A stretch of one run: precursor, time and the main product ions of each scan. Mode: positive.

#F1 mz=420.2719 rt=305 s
dominant (50-100%): 130.976, 148.989, 167.001, 179.016
major (15-50%): 70.031, 86.026, 98.945, 119.984, 129.078, 187.008, 196.043, 223.031, 228.961

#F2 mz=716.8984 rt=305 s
dominant (50-100%): 176.017, 247.058
major (15-50%): 86.065, 129.076, 201.105, 219.062, 226.100, 318.101, 415.124, 433.134
minor (4-15%): 189.069, 229.106, 258.094, 286.129

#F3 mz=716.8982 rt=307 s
dominant (50-100%): 176.017, 247.059
major (15-50%): 86.065, 129.077, 187.124, 189.070, 201.104, 219.062, 229.102, 248.062, 284.147, 286.128, 318.100, 433.132

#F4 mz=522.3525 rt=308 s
dominant (50-100%): 184.053
major (15-50%): 104.078
minor (4-15%): 86.065, 124.972, 185.057, 258.093, 339.278, 519.337, 522.350
trace (0-4%): 120.058, 129.079, 130.978, 155.058, 217.114

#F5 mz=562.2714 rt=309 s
dominant (50-100%): 283.251
major (15-50%): 284.253
minor (4-15%): 115.059, 120.056, 127.060, 130.977, 263.120, 345.199, 482.309, 489.215

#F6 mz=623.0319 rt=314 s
dominant (50-100%): 540.004, 623.031
major (15-50%): 331.944, 393.964, 413.973, 415.967, 455.983, 475.990, 477.986, 558.016
minor (4-15%): 289.931, 351.951, 457.979, 541.005

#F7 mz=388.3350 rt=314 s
dominant (50-100%): 132.076, 283.250
major (15-50%): 284.252
minor (4-15%): 88.044, 114.065, 133.080, 150.089, 388.337
trace (0-4%): 95.055, 130.976, 148.988, 166.998, 226.101, 285.256

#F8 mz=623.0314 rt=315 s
dominant (50-100%): 540.004, 623.031
major (15-50%): 331.944, 393.964, 413.970, 455.982, 475.990, 477.986, 558.014
minor (4-15%): 289.932, 351.951, 415.966, 457.979, 541.004

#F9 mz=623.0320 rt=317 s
dominant (50-100%): 540.004, 623.031
major (15-50%): 393.963, 455.982, 475.989, 477.985, 558.015
minor (4-15%): 289.932, 331.944, 351.953, 413.971, 415.967, 457.981, 541.006

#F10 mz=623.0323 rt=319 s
dominant (50-100%): 540.004, 623.032
major (15-50%): 393.965, 413.970, 415.966, 455.983, 475.990, 477.985, 558.015
minor (4-15%): 289.931, 331.944, 351.950, 457.980, 541.008

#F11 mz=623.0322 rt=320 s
dominant (50-100%): 540.004, 623.032
major (15-50%): 393.964, 413.970, 415.967, 455.984, 475.990, 477.985, 558.016
minor (4-15%): 289.931, 331.944, 351.953, 457.980, 541.008

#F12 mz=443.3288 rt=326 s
dominant (50-100%): 443.329
minor (4-15%): 441.313
trace (0-4%): 70.031, 84.012, 84.049, 171.043, 183.127, 184.131

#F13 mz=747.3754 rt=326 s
dominant (50-100%): 747.378
minor (4-15%): 194.983, 195.064
trace (0-4%): 211.060, 371.156, 518.277, 519.279, 537.295, 551.497, 568.284, 691.311, 730.379, 731.380, 745.531

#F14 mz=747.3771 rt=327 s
dominant (50-100%): 747.377
minor (4-15%): 194.983, 537.307
trace (0-4%): 70.030, 195.061, 211.064, 340.190, 372.165, 489.277, 518.281, 534.274, 568.294, 691.319, 730.375

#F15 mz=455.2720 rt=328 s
dominant (50-100%): 455.272
major (15-50%): 149.037, 166.065, 194.062
minor (4-15%): 70.031, 99.051, 121.039, 153.079, 167.047, 181.064, 184.080, 195.041, 195.061, 212.074

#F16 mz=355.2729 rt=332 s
dominant (50-100%): 355.271
minor (4-15%): 138.995, 195.063, 343.165, 353.257
trace (0-4%): 129.076, 167.000, 182.096, 344.170

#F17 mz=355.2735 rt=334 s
dominant (50-100%): 355.272
major (15-50%): 343.165
minor (4-15%): 138.995, 150.998, 353.150

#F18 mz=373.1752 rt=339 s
dominant (50-100%): 195.064
major (15-50%): 133.075, 138.997, 149.073, 153.013, 161.074, 162.082, 178.077, 373.173
minor (4-15%): 119.058, 177.069, 179.086, 193.048, 196.068

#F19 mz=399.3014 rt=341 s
dominant (50-100%): 399.301
minor (4-15%): 398.238, 399.241

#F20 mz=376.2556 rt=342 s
dominant (50-100%): 119.058, 145.077
major (15-50%): 86.028, 117.042, 159.094
minor (4-15%): 120.062, 131.060, 146.081, 160.097, 185.112, 376.256
trace (0-4%): 91.023, 129.045, 157.079

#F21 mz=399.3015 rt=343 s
dominant (50-100%): 399.302
minor (4-15%): 398.239, 399.241

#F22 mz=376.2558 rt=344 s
dominant (50-100%): 119.058, 145.077, 159.094
major (15-50%): 86.029, 117.042, 131.059, 146.081
minor (4-15%): 89.031, 91.023, 98.029, 120.061, 160.097, 185.114, 376.255

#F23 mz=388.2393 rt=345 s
dominant (50-100%): 388.236
major (15-50%): 131.059, 145.078, 176.086, 194.097, 276.107
minor (4-15%): 110.032, 119.061, 121.075, 148.089, 149.071, 157.079, 166.101, 242.143

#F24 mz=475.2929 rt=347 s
dominant (50-100%): 251.032, 307.098, 363.162
major (15-50%): 202.105, 308.101, 364.166
minor (4-15%): 147.095, 175.090, 238.129, 252.036, 269.043, 302.122, 362.148, 414.259

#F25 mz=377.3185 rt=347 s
dominant (50-100%): 119.059, 145.077
major (15-50%): 117.042, 159.095, 204.155
minor (4-15%): 86.028, 131.058, 133.076, 146.081, 160.096, 211.059, 245.048, 358.187, 375.195

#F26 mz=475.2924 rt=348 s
dominant (50-100%): 251.032, 307.097, 363.165
major (15-50%): 308.102
minor (4-15%): 147.094, 202.104, 225.024, 238.131, 252.036, 299.051, 362.148, 364.169, 381.178
trace (0-4%): 473.346

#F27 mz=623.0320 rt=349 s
dominant (50-100%): 540.003, 623.032
major (15-50%): 331.944, 393.963, 413.971, 455.984, 475.990, 477.985, 558.014
minor (4-15%): 289.932, 351.950, 415.967, 457.981, 541.007

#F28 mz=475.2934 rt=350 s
dominant (50-100%): 251.031, 307.099, 363.163
major (15-50%): 252.039, 308.100, 364.165
minor (4-15%): 147.097, 185.062, 226.139
trace (0-4%): 171.038, 473.344

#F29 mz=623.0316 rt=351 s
dominant (50-100%): 540.004, 623.032
major (15-50%): 393.964, 455.981, 475.989, 477.986, 558.015
minor (4-15%): 289.930, 331.944, 351.953, 413.970, 415.967, 457.978, 541.006

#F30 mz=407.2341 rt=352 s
dominant (50-100%): 407.234
major (15-50%): 295.104

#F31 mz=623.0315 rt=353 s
dominant (50-100%): 540.005, 623.031
major (15-50%): 393.963, 413.971, 455.982, 475.990, 477.985, 558.014
minor (4-15%): 289.931, 331.944, 351.951, 415.967, 457.980, 541.007

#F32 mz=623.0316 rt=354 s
dominant (50-100%): 540.004, 623.032
major (15-50%): 393.964, 413.970, 455.983, 475.990, 477.985, 558.014
minor (4-15%): 289.931, 331.943, 351.951, 415.966, 457.978, 541.008

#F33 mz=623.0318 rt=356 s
dominant (50-100%): 540.005, 623.031
major (15-50%): 331.945, 393.965, 413.969, 455.983, 475.990, 477.986, 558.015
minor (4-15%): 289.932, 351.952, 415.965, 457.980, 541.005

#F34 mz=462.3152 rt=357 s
dominant (50-100%): 462.315
minor (4-15%): 225.027, 350.183
trace (0-4%): 183.128, 227.030, 459.305

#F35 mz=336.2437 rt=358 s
dominant (50-100%): 224.111
major (15-50%): 336.243
minor (4-15%): 152.084, 195.070, 225.115
trace (0-4%): 109.038, 109.072, 150.069, 194.062, 226.118

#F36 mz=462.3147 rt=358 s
dominant (50-100%): 462.315
minor (4-15%): 350.186, 351.184, 459.301, 459.353, 460.304
trace (0-4%): 211.129, 225.025, 281.039, 299.051

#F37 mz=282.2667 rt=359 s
dominant (50-100%): 83.053, 93.039, 95.055
major (15-50%): 69.035, 81.038, 97.034, 97.071, 100.046, 107.057, 114.064, 121.074, 135.090, 149.109, 247.227

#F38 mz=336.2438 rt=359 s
dominant (50-100%): 224.111
major (15-50%): 336.243
minor (4-15%): 195.070, 225.114
trace (0-4%): 95.056, 109.074, 110.069, 150.068, 152.083, 178.102, 194.060

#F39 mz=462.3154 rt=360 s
dominant (50-100%): 462.314
major (15-50%): 350.184, 459.304
minor (4-15%): 225.027, 299.049, 459.347, 460.308
trace (0-4%): 352.198

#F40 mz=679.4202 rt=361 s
dominant (50-100%): 679.418
trace (0-4%): 219.154, 263.123, 268.109, 301.168, 311.282, 323.172, 324.184, 483.224, 677.402, 677.485

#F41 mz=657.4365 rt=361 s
dominant (50-100%): 267.109, 323.175
major (15-50%): 163.090, 219.157, 268.112, 324.178, 415.169, 471.234, 527.298
minor (4-15%): 149.036, 416.173, 433.177, 472.237, 528.300

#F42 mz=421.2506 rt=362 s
dominant (50-100%): 153.031, 421.249
major (15-50%): 135.018, 171.043, 309.119
minor (4-15%): 84.048, 125.034, 227.112, 249.093, 301.105, 310.122, 361.234, 362.226, 419.278

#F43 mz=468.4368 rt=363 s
dominant (50-100%): 311.285, 368.344
major (15-50%): 102.062, 312.284, 369.349, 468.434
minor (4-15%): 85.033, 123.092, 128.081, 328.308
trace (0-4%): 323.131, 329.304, 412.373, 465.328

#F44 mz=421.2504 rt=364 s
dominant (50-100%): 153.031, 171.043, 421.248
major (15-50%): 125.032, 135.018
minor (4-15%): 79.021, 107.020, 154.035, 172.045, 189.054, 227.109, 249.096, 309.120, 361.224

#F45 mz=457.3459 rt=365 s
dominant (50-100%): 457.345
minor (4-15%): 152.046, 171.047, 270.298, 455.320

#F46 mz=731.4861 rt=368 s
dominant (50-100%): 194.983
major (15-50%): 537.485
minor (4-15%): 538.490, 731.489
trace (0-4%): 111.089, 153.033, 184.053, 195.986, 197.112, 539.494, 559.473, 560.474, 591.529, 729.580

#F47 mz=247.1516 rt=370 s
dominant (50-100%): 124.060
major (15-50%): 98.030, 120.055, 148.063
minor (4-15%): 107.033, 125.064, 154.051, 155.052, 165.099, 166.093, 189.092

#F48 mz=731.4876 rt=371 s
dominant (50-100%): 194.983
minor (4-15%): 195.988, 537.488, 538.491, 675.319, 731.487
trace (0-4%): 73.031, 137.106, 184.054, 343.156, 520.285, 559.464, 560.474, 577.491

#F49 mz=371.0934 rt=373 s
dominant (50-100%): 368.417
major (15-50%): 268.966, 284.999, 299.051, 369.418
minor (4-15%): 73.013, 266.986, 283.018, 286.001, 300.052, 303.007
trace (0-4%): 357.064

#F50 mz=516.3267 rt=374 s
dominant (50-100%): 516.327
major (15-50%): 202.104, 248.113, 266.125, 344.173, 456.304
minor (4-15%): 175.091, 220.116, 230.103, 249.119, 267.129, 404.198, 405.198, 457.310

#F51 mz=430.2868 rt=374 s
dominant (50-100%): 430.288
major (15-50%): 318.156, 427.337
minor (4-15%): 283.250, 301.105, 311.286, 428.334

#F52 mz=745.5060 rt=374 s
dominant (50-100%): 745.509
major (15-50%): 194.984
minor (4-15%): 551.501
trace (0-4%): 95.055, 97.072, 151.125, 176.971, 195.987, 237.090, 309.260, 475.236, 552.509, 573.488, 742.501

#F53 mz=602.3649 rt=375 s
dominant (50-100%): 602.366
major (15-50%): 246.134, 274.129, 292.141, 542.343
minor (4-15%): 201.109, 228.122, 256.119, 370.192, 430.219, 482.323, 490.240, 543.343, 599.401

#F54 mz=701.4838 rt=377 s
dominant (50-100%): 701.484
minor (4-15%): 311.282
trace (0-4%): 86.063, 312.284, 313.289, 419.216, 699.372, 699.462

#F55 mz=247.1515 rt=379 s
dominant (50-100%): 124.060
major (15-50%): 120.053
minor (4-15%): 98.030, 103.024, 107.032, 148.064, 153.043, 154.052, 165.089, 172.089

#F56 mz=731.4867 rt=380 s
dominant (50-100%): 194.984
major (15-50%): 537.482
minor (4-15%): 195.988, 538.489, 731.483
trace (0-4%): 109.071, 123.090, 176.969, 196.989, 415.214, 539.490, 559.467, 560.471, 729.361

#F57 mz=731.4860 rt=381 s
dominant (50-100%): 194.983
major (15-50%): 731.484
minor (4-15%): 195.989, 537.485, 538.491
trace (0-4%): 137.106, 176.973, 196.988, 539.491, 558.310, 559.470, 560.466, 670.427, 729.535

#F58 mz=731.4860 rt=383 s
dominant (50-100%): 194.983
major (15-50%): 537.487
minor (4-15%): 538.487, 731.484
trace (0-4%): 95.055, 176.971, 195.989, 475.235, 558.302, 559.471, 577.494, 670.432, 671.455, 729.502

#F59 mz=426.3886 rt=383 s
dominant (50-100%): 138.103, 184.113, 242.269
major (15-50%): 166.101, 240.254, 380.381
minor (4-15%): 93.039, 121.074, 139.106, 185.113, 241.255, 243.272, 381.385, 408.375

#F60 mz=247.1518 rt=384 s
dominant (50-100%): 124.060
major (15-50%): 120.054, 148.063
minor (4-15%): 70.031, 98.029, 103.027, 107.030, 125.063, 154.051, 165.093, 172.092
trace (0-4%): 149.066

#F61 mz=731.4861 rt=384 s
dominant (50-100%): 194.984
major (15-50%): 537.487
minor (4-15%): 538.490, 731.485
trace (0-4%): 109.073, 195.987, 415.215, 475.238, 558.298, 559.471, 591.546, 670.420, 671.435

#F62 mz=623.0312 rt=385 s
dominant (50-100%): 540.004, 623.031
major (15-50%): 331.944, 393.963, 413.970, 455.983, 475.990, 477.985, 558.016
minor (4-15%): 289.931, 351.951, 415.968, 457.979, 541.004

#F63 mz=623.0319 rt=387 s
dominant (50-100%): 540.004, 623.031
major (15-50%): 393.964, 413.970, 415.966, 455.983, 475.990, 477.985, 558.013
minor (4-15%): 289.931, 331.943, 351.950, 457.978, 541.005

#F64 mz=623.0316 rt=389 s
dominant (50-100%): 540.004, 623.031
major (15-50%): 393.963, 413.972, 415.965, 455.983, 475.988, 477.986, 558.015
minor (4-15%): 289.931, 331.945, 351.951, 457.979, 541.009

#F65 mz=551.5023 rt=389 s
dominant (50-100%): 549.338
major (15-50%): 225.058, 437.210, 489.320, 551.500
minor (4-15%): 95.057, 161.037, 179.049, 207.047, 211.126, 229.139, 281.124, 377.188, 490.317

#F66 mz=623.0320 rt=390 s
dominant (50-100%): 540.004, 623.032
major (15-50%): 393.963, 413.971, 415.966, 455.982, 475.991, 477.984, 558.015
minor (4-15%): 289.931, 331.943, 351.950, 353.947, 541.006

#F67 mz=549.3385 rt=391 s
dominant (50-100%): 549.339
major (15-50%): 185.061, 207.047, 225.059, 377.185, 489.314, 490.316, 491.332
minor (4-15%): 161.039, 167.048, 179.048, 229.140, 437.208, 546.378

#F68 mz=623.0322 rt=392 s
dominant (50-100%): 540.004, 623.033
major (15-50%): 393.964, 413.971, 415.967, 455.984, 475.990, 477.985, 558.015
minor (4-15%): 289.932, 331.943, 351.951, 457.980, 541.005

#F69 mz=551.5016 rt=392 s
dominant (50-100%): 549.339, 551.503
major (15-50%): 95.055, 109.074, 137.109, 165.032, 167.049, 183.043, 207.047, 225.060, 229.138, 377.190, 437.208, 489.313

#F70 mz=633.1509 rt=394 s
dominant (50-100%): 633.150
major (15-50%): 357.059
minor (4-15%): 223.047, 225.027, 227.022, 284.996, 286.995, 299.050, 300.053, 301.049, 355.061, 356.063, 358.060, 361.016

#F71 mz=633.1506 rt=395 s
dominant (50-100%): 633.150
major (15-50%): 357.059
minor (4-15%): 223.046, 225.029, 227.025, 284.997, 285.998, 286.994, 299.049, 301.048, 355.061, 356.063, 358.059, 361.016

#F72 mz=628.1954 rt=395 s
dominant (50-100%): 223.047, 284.997, 299.050, 355.061
major (15-50%): 224.047, 225.026, 285.998, 300.049, 356.062, 357.059, 359.020
minor (4-15%): 281.038, 301.049, 371.093

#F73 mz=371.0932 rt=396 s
dominant (50-100%): 368.418
major (15-50%): 369.420
minor (4-15%): 266.983, 268.964, 284.997, 299.049
trace (0-4%): 303.006

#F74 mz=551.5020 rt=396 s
dominant (50-100%): 229.139, 549.337, 551.503
major (15-50%): 95.057, 97.071, 109.073, 123.092, 137.032, 165.031, 183.127, 211.127, 284.997, 355.053, 489.316

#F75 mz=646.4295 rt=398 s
dominant (50-100%): 644.415, 646.429
major (15-50%): 223.081, 474.277, 584.391, 586.404
minor (4-15%): 262.133, 280.141, 320.136, 472.266, 532.282, 534.301, 585.393, 587.405

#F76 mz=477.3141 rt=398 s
dominant (50-100%): 477.314
major (15-50%): 153.031, 365.184
minor (4-15%): 171.044, 251.033, 305.159, 366.192, 417.290
trace (0-4%): 123.015, 125.033, 307.100, 363.159, 418.293, 475.306

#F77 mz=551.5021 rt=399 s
dominant (50-100%): 229.138, 551.502
major (15-50%): 70.030, 85.069, 95.055, 109.073, 183.130, 211.125, 236.115, 283.252, 299.052, 549.344
minor (4-15%): 137.106, 549.309

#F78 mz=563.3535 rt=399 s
dominant (50-100%): 560.391, 561.394
major (15-50%): 197.063, 388.240, 448.259, 500.368, 563.354
minor (4-15%): 179.048, 236.113, 254.122, 281.282, 282.267, 305.161, 501.373

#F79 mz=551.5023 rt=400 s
dominant (50-100%): 551.502
major (15-50%): 95.055, 97.071, 183.129, 211.127, 229.137, 283.251, 391.272
minor (4-15%): 81.037, 83.051, 109.071, 326.198, 549.291, 549.341

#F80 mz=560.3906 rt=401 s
dominant (50-100%): 560.391
major (15-50%): 197.061, 254.123, 388.236, 448.260, 500.369, 501.373, 558.375
minor (4-15%): 190.101, 236.113, 305.161, 446.249, 449.265, 498.349

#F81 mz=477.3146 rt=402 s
dominant (50-100%): 153.031, 171.044, 477.314
major (15-50%): 125.033, 305.161, 365.185, 417.293
minor (4-15%): 135.018, 154.034, 172.048, 366.189, 418.294, 474.351, 475.354

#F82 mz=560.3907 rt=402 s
dominant (50-100%): 560.391
major (15-50%): 236.113, 388.238, 448.260, 500.371
minor (4-15%): 216.081, 254.126, 282.266, 305.159, 336.133, 389.241, 449.263, 501.366, 558.376

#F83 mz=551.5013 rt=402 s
dominant (50-100%): 551.499
major (15-50%): 95.054, 109.072, 123.089, 183.130, 211.125, 229.140, 326.200, 391.274
minor (4-15%): 97.071, 137.108, 230.141, 236.111, 299.044

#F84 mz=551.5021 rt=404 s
dominant (50-100%): 551.500
major (15-50%): 81.036, 95.055, 123.091, 211.126, 229.136, 230.141, 248.115, 266.125, 391.276
minor (4-15%): 83.054, 109.075, 137.108, 202.104

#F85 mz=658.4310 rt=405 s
dominant (50-100%): 658.430
major (15-50%): 246.135, 292.142, 486.280, 598.408
minor (4-15%): 228.122, 256.119, 274.131, 293.144, 310.152, 374.149, 538.385, 546.302, 599.411

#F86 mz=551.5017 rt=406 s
dominant (50-100%): 202.102, 248.113, 266.125, 551.501
major (15-50%): 85.070, 123.090, 147.096, 175.090, 203.086, 211.123, 220.118, 229.137, 283.252, 298.338

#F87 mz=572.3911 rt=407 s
dominant (50-100%): 572.391
major (15-50%): 248.113, 266.125, 400.239, 460.261, 512.368
minor (4-15%): 202.105, 220.116, 267.130, 288.108, 348.135, 401.245, 461.268, 513.372

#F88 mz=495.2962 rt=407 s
dominant (50-100%): 495.298
minor (4-15%): 158.131, 492.330, 493.227, 493.336

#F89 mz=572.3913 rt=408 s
dominant (50-100%): 572.389
major (15-50%): 202.102, 248.113, 266.124, 400.238, 460.261, 512.364
minor (4-15%): 220.116, 247.090, 288.107, 348.134, 401.243, 461.295, 513.368

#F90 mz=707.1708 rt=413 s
dominant (50-100%): 707.170
major (15-50%): 537.485
minor (4-15%): 223.047, 284.996, 299.052, 300.052, 301.048, 355.061, 356.062, 357.060, 359.020, 360.020, 361.018, 538.487

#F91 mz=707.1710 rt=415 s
dominant (50-100%): 707.170
minor (4-15%): 223.046, 284.998, 286.997, 299.050, 300.051, 301.049, 355.061, 356.061, 357.058, 359.020, 360.020, 361.018, 537.485

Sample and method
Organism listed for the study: Skin microbe isolates
MS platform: impact HD
Extract: SPE HLB, 100% MeOH elution
Medium: TSB
Material: culture extract of skin isolate
Setting: human skin isolate
Study: Human Skin Microbiome Isolates
